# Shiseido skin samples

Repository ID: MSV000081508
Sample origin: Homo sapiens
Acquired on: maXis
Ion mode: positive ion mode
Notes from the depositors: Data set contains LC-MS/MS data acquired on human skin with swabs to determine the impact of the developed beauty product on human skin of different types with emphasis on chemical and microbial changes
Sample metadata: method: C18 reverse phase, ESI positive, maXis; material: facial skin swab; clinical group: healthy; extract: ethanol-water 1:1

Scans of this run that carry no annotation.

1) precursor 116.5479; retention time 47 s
m/z	abundance
87.0288	9
96.0354	6
100.0267	6
105.0404	100
113.9995	5
114.0447	35
114.0742	6

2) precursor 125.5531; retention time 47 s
m/z	abundance
84.9597	100
96.0316	65
99.0017	42
105.0412	64
107.9494	44
107.9743	47
114.0476	52
117.0446	68
120.9800	46
123.0499	52

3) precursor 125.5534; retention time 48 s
m/z	abundance
84.9599	71
88.9543	30
96.0342	28
105.0410	100
106.9623	31
106.9918	17
113.9767	11
114.0439	45
115.0091	34
117.0383	36
120.9680	33

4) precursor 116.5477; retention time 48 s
m/z	abundance
87.0303	8
96.0366	8
96.0637	10
99.0028	8
105.0382	93
106.0393	8
112.9905	4
114.0447	100
114.1059	3
115.0048	26

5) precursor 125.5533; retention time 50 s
m/z	abundance
97.0079	53
99.0019	20
102.9695	18
105.0404	100
114.0432	33
115.0078	24
115.0423	20
117.0459	74
121.0681	11

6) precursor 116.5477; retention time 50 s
m/z	abundance
87.0289	7
96.0360	15
96.9987	26
99.0824	13
99.9466	14
105.0399	100
106.8912	7
114.0431	57
115.0082	12

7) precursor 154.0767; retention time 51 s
m/z	abundance
87.0293	1
96.0342	2
105.0387	10
112.9926	1
114.0442	8
115.0077	2
125.0542	5
133.0172	2
134.0602	8
144.0285	1
151.0279	2
154.0755	100

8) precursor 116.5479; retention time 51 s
m/z	abundance
78.0362	13
87.0294	17
96.0322	28
98.9738	11
105.0386	100
107.0345	13
114.0085	15
114.0461	76
114.0888	3
115.0079	23
115.0285	5

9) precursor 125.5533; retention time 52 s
m/z	abundance
84.9914	29
89.9387	5
96.0322	79
96.9958	31
105.0377	80
106.9643	25
114.0419	100
115.0047	63
116.0519	47

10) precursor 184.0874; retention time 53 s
m/z	abundance
108.9612	7
116.0770	13
117.0407	32
126.0452	100
130.1584	9
135.0178	12
135.0476	20
136.0241	13
144.0265	10
153.0333	17
154.0744	59
162.0069	8
163.0284	8
184.0849	78

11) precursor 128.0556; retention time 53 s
m/z	abundance
87.0280	25
95.8750	6
96.0384	8
96.0678	1
98.9750	4
103.9962	7
105.0395	84
108.0142	6
114.0442	100
115.0075	45
116.0079	5
117.0202	13
120.8642	7
123.0546	11

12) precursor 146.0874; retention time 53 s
m/z	abundance
88.0442	11
101.0280	2
102.0549	1
115.0075	6
117.0691	20
126.0722	25
133.0171	6
134.0580	6
135.0505	14
136.0529	4
146.0868	100
